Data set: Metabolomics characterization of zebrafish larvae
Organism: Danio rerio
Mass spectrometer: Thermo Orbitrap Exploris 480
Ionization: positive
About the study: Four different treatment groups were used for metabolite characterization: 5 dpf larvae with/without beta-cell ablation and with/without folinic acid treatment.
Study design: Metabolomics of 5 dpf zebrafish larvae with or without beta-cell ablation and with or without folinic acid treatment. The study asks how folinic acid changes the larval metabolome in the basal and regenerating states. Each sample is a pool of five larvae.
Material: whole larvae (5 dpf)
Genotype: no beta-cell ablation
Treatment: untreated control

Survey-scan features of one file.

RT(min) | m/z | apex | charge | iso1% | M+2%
2.03 | 282.137 | 6.4e5 | 1 | 13 | 5
2.03 | 294.173 | 3.4e5 | 1 | 15 | -
2.03 | 364.216 | 2.7e5 | 1 | 17 | -
2.03 | 376.216 | 2.7e5 | 1 | 19 | -
2.03 | 462.174 | 2.6e5 | 1 | 32 | -
2.03 | 302.142 | 1.9e5 | 1 | 14 | -
2.03 | 376.252 | 1.8e5 | - | - | -
2.03 | 381.170 | 1.5e5 | 1 | 26 | -
2.03 | 424.215 | 1.1e5 | - | - | -
2.03 | 394.262 | 1.0e5 | - | - | -
2.03 | 481.298 | 8.5e4 | - | - | -
2.03 | 591.395 | 8.0e4 | - | - | -
2.03 | 590.388 | 7.7e4 | - | - | -
2.04 | 316.121 | 1.4e5 | - | - | -
2.05 | 428.210 | 1.7e5 | 1 | 24 | -
2.05 | 344.262 | 1.1e5 | 1 | 28 | -
2.05 | 358.278 | 1.0e5 | - | - | -
2.06 | 330.246 | 4.1e5 | 1 | 20 | -
2.06 | 318.137 | 1.8e5 | - | - | -
2.06 | 290.142 | 9.6e4 | - | - | -
2.07 | 278.142 | 4.7e5 | 1 | 11 | -
2.07 | 172.072 | 4.7e5 | 1 | 6 | -
2.07 | 466.176 | 3.4e5 | 1 | 22 | -
2.07 | 449.149 | 2.8e5 | 1 | 21 | -
2.07 | 380.247 | 2.3e5 | 1 | 16 | -
2.07 | 304.121 | 1.9e5 | - | - | -
2.07 | 470.257 | 1.5e5 | 1 | 27 | -
2.07 | 314.106 | 1.2e5 | - | - | -
2.07 | 233.190 | 1.2e5 | - | - | -
2.07 | 342.172 | 9.3e4 | - | - | -
2.07 | 266.026 | 8.4e4 | - | - | -
2.07 | 169.043 | 8.3e4 | - | - | -
2.07 | 316.231 | 8.2e4 | - | - | -
2.07 | 520.330 | 8.1e4 | - | - | -
2.08 | 276.126 | 4.9e5 | 1 | 16 | -
2.08 | 249.000 | 3.5e5 | - | - | -
2.08 | 376.143 | 1.7e5 | - | - | -
2.08 | 274.011 | 1.2e5 | - | - | -
2.08 | 493.259 | 8.5e4 | - | - | -
2.10 | 436.379 | 6.9e5 | 1 | 33 | 6
2.10 | 402.158 | 3.4e5 | 1 | 19 | -
2.10 | 280.158 | 3.1e5 | 1 | 15 | -
2.10 | 388.143 | 2.9e5 | 1 | 19 | -
2.10 | 383.331 | 2.9e5 | 1 | 32 | -
2.10 | 348.184 | 2.7e5 | 1 | 19 | -
2.10 | 354.173 | 2.1e5 | 1 | 21 | -
2.10 | 362.200 | 1.8e5 | - | - | -
2.10 | 374.127 | 1.7e5 | - | - | -
2.10 | 372.184 | 1.1e5 | - | - | -
2.11 | 346.168 | 3.5e5 | 1 | 16 | -
2.11 | 374.200 | 2.6e5 | 1 | 23 | -
2.11 | 444.242 | 2.0e5 | 1 | 28 | -
2.11 | 468.192 | 1.4e5 | - | - | -
2.11 | 266.142 | 1.2e5 | - | - | -
2.11 | 816.600 | 1.1e5 | 1 | 51 | -
2.11 | 415.321 | 1.0e5 | - | - | -
2.11 | 446.179 | 1.0e5 | 1 | 28 | -
2.11 | 274.111 | 8.9e4 | - | - | -
2.11 | 458.221 | 8.0e4 | - | - | -
2.12 | 451.165 | 6.0e5 | 1 | 19 | -
2.12 | 548.325 | 2.8e5 | 1 | 30 | -
2.12 | 476.231 | 2.5e5 | 1 | 23 | -
2.12 | 264.126 | 2.4e5 | - | - | -
2.12 | 366.231 | 2.0e5 | 1 | 16 | -
2.12 | 253.086 | 1.8e5 | - | - | -
2.12 | 334.169 | 1.5e5 | - | - | -
2.12 | 288.199 | 1.1e5 | - | - | -
2.12 | 430.262 | 1.0e5 | - | - | -
2.12 | 225.091 | 8.9e4 | - | - | -
2.12 | 466.120 | 8.5e4 | - | - | -
2.12 | 393.170 | 7.9e4 | - | - | -
2.12 | 442.226 | 7.9e4 | - | - | -
2.13 | 352.215 | 2.4e5 | 1 | 20 | -
2.13 | 274.184 | 1.4e5 | - | - | -
2.14 | 322.168 | 3.9e5 | 1 | 15 | -
2.15 | 330.136 | 1.3e5 | - | - | -
2.17 | 350.200 | 4.7e5 | 1 | 18 | -
2.17 | 312.217 | 2.4e5 | 1 | 17 | -
2.17 | 392.186 | 2.2e5 | 1 | 30 | -
2.17 | 252.126 | 1.7e5 | - | - | -
2.17 | 253.122 | 1.1e5 | - | - | -
2.17 | 370.259 | 8.4e4 | - | - | -
2.18 | 359.164 | 6.8e5 | 1 | 28 | -
2.18 | 320.153 | 4.2e5 | 1 | 13 | -
2.18 | 284.122 | 3.2e5 | - | - | -
2.18 | 250.111 | 2.8e5 | 1 | 11 | -
2.18 | 370.145 | 8.7e4 | - | - | -
2.18 | 381.146 | 8.3e4 | - | - | -
2.19 | 386.163 | 6.5e5 | 1 | 21 | -
2.19 | 430.380 | 5.8e5 | 1 | 35 | 7
2.19 | 260.168 | 5.7e5 | 1 | 14 | -
2.19 | 429.373 | 4.4e5 | - | - | -
2.19 | 341.154 | 2.9e5 | - | - | -
2.19 | 610.432 | 2.0e5 | 1 | 37 | -
2.19 | 426.195 | 1.4e5 | - | - | -
2.19 | 340.194 | 1.1e5 | - | - | -
2.19 | 323.143 | 8.8e4 | - | - | -
2.19 | 327.253 | 8.5e4 | - | - | -
2.20 | 306.173 | 5.3e5 | 1 | 17 | -
2.20 | 624.447 | 4.6e5 | 1 | 40 | 9
2.20 | 499.353 | 2.4e5 | 1 | 36 | -
2.20 | 272.222 | 2.2e5 | - | - | -
2.20 | 338.200 | 2.0e5 | - | - | -
2.20 | 346.132 | 9.3e4 | - | - | -
2.20 | 414.285 | 8.4e4 | - | - | -
2.20 | 606.413 | 8.4e4 | - | - | -
2.20 | 303.136 | 8.0e4 | - | - | -
2.21 | 328.212 | 4.0e5 | 1 | 22 | -
2.21 | 336.184 | 3.7e5 | 1 | 18 | -
2.21 | 335.220 | 2.1e5 | 1 | 19 | -
2.21 | 349.274 | 1.6e5 | - | - | -
2.21 | 299.162 | 1.4e5 | - | - | -
2.21 | 236.165 | 1.0e5 | - | - | -
2.21 | 360.274 | 8.8e4 | - | - | -
2.21 | 349.199 | 8.4e4 | - | - | -
2.22 | 367.284 | 7.0e5 | 1 | 22 | -
2.22 | 326.196 | 5.8e5 | 1 | 22 | -
2.22 | 596.416 | 2.0e5 | 1 | 38 | -
2.22 | 358.295 | 1.2e5 | - | - | -
2.22 | 372.148 | 1.1e5 | - | - | -
2.24 | 309.206 | 7.5e5 | 1 | 18 | -
2.24 | 313.237 | 5.2e5 | 1 | 22 | -
2.24 | 564.320 | 4.2e5 | - | - | -
2.24 | 318.173 | 2.5e5 | - | - | -
2.24 | 314.132 | 1.2e5 | - | - | -
2.24 | 538.244 | 9.5e4 | - | - | -
2.24 | 325.238 | 9.4e4 | - | - | -
2.25 | 621.400 | 1.3e5 | - | - | -
2.25 | 473.337 | 1.2e5 | - | - | -
2.25 | 299.222 | 1.1e5 | - | - | -
2.25 | 250.119 | 1.1e5 | - | - | -
2.25 | 449.349 | 9.4e4 | - | - | -
2.25 | 434.312 | 8.8e4 | - | - | -
2.25 | 404.100 | 8.2e4 | - | - | -
2.26 | 506.192 | 4.0e5 | 1 | 32 | -
2.26 | 398.241 | 2.2e5 | 1 | 23 | -
2.26 | 458.311 | 1.3e5 | - | - | -
2.26 | 296.153 | 9.7e4 | - | - | -
2.26 | 344.280 | 8.9e4 | - | - | -
2.26 | 360.183 | 8.1e4 | - | - | -
2.27 | 497.294 | 7.6e5 | 1 | 31 | -
2.27 | 555.297 | 6.3e5 | 1 | 28 | 50
2.27 | 407.302 | 5.1e5 | 1 | 25 | -
2.27 | 475.339 | 4.3e5 | 1 | 37 | -
2.27 | 329.153 | 3.8e5 | 1 | 24 | -
2.27 | 751.511 | 3.1e5 | - | - | -
2.27 | 283.190 | 2.8e5 | - | - | -
2.27 | 406.205 | 2.8e5 | - | - | -
2.27 | 539.277 | 2.7e5 | 1 | 33 | -
2.27 | 281.211 | 2.6e5 | - | - | -
2.27 | 149.060 | 2.3e5 | - | - | -
2.27 | 358.222 | 1.8e5 | - | - | -
2.27 | 237.185 | 1.7e5 | - | - | -
2.27 | 574.315 | 1.7e5 | - | - | -
2.27 | 209.096 | 1.5e5 | - | - | -
2.27 | 565.323 | 1.5e5 | - | - | -
2.27 | 452.322 | 1.5e5 | - | - | -
2.27 | 255.196 | 1.4e5 | - | - | -
2.27 | 452.374 | 1.4e5 | - | - | -
2.27 | 193.101 | 1.3e5 | - | - | -
2.27 | 283.227 | 1.2e5 | - | - | -
2.27 | 640.442 | 1.2e5 | - | - | -
2.27 | 328.248 | 1.2e5 | - | - | -
2.27 | 484.400 | 1.2e5 | - | - | -
2.27 | 137.587 | 1.1e5 | - | - | -
2.27 | 345.246 | 1.1e5 | - | - | -
2.27 | 291.232 | 1.1e5 | - | - | -
2.27 | 298.201 | 1.1e5 | - | - | -
2.27 | 315.123 | 9.2e4 | - | - | -
2.27 | 398.220 | 9.1e4 | - | - | -
2.27 | 363.219 | 9.0e4 | - | - | -
2.27 | 305.248 | 8.8e4 | - | - | -
2.27 | 578.373 | 8.6e4 | - | - | -
2.27 | 889.652 | 8.2e4 | - | - | -
2.28 | 372.128 | 7.3e5 | 1 | 22 | -
2.28 | 294.206 | 5.1e5 | 1 | 14 | -
2.28 | 285.206 | 4.7e5 | 1 | 15 | -
2.28 | 342.227 | 4.4e5 | 1 | 19 | -
2.28 | 453.357 | 3.6e5 | - | - | -
2.28 | 221.117 | 3.3e5 | - | - | -
2.28 | 313.201 | 3.2e5 | - | - | -
2.28 | 564.356 | 3.1e5 | 1 | 43 | -
2.28 | 317.211 | 2.9e5 | - | - | -
2.28 | 293.175 | 2.6e5 | - | - | -
2.28 | 381.315 | 2.2e5 | 1 | 24 | -
2.28 | 297.082 | 2.2e5 | - | - | -
2.28 | 427.353 | 2.2e5 | - | - | -
2.28 | 237.112 | 2.1e5 | - | - | -
2.28 | 174.128 | 2.0e5 | - | - | -
2.28 | 232.170 | 1.6e5 | - | - | -
2.28 | 300.217 | 1.4e5 | - | - | -
2.28 | 310.201 | 1.4e5 | - | - | -
2.28 | 343.169 | 1.2e5 | - | - | -
2.28 | 532.331 | 1.2e5 | - | - | -
2.28 | 159.117 | 1.2e5 | - | - | -
2.28 | 229.079 | 1.2e5 | - | - | -
2.28 | 812.544 | 1.1e5 | 1 | 53 | -
2.28 | 403.134 | 1.1e5 | - | - | -
2.28 | 622.405 | 1.1e5 | 1 | 51 | -
2.28 | 392.254 | 1.1e5 | - | - | -
